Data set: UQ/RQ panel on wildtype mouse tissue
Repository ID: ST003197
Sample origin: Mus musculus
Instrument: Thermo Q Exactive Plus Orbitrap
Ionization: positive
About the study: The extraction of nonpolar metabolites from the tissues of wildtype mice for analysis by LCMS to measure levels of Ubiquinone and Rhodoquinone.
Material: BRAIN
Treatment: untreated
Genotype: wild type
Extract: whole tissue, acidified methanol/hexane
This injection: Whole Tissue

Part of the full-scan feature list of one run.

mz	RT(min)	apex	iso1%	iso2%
669.420	3.66	3.2e4	38	-
713.444	3.66	2.5e4	-	-
846.537	3.66	2.5e4	-	-
918.545	3.67	4.3e4	-	-
625.396	3.67	2.6e4	45	-
882.499	3.67	2.5e4	-	-
886.534	3.68	3.6e4	-	-
890.482	3.68	2.5e4	-	-
907.511	3.70	2.6e4	-	-
700.575	3.71	6.5e4	51	-
722.554	3.71	2.6e4	-	-
875.492	3.72	3.5e4	-	-
909.544	3.72	3.4e4	-	-
724.539	3.72	3.4e4	-	-
817.558	3.72	3.4e4	-	-
600.512	3.73	3.6e4	-	-
891.654	3.73	3.4e4	-	-
878.546	3.73	2.5e4	-	-
862.512	3.74	4.1e4	-	-
824.544	3.74	2.9e4	-	-
862.524	3.75	4.9e4	-	-
848.561	3.75	4.9e4	-	-
858.760	3.75	4.0e4	-	-
818.578	3.76	4.1e4	-	-
900.788	3.76	3.5e4	-	-
875.782	3.76	3.2e4	69	-
905.579	3.77	4.1e4	-	-
630.622	3.77	3.5e4	51	-
919.537	3.77	2.9e4	-	-
884.775	3.78	3.7e4	-	-
882.762	3.78	2.8e4	-	-
830.559	3.79	4.5e4	-	-
783.050	3.79	3.1e4	-	-
863.520	3.79	2.6e4	-	-
848.768	3.79	2.4e4	-	-
619.528	3.80	3.8e4	-	-
889.559	3.80	3.1e4	-	-
819.584	3.80	2.7e4	-	-
823.543	3.80	2.4e4	-	-
800.555	3.81	4.3e4	-	-
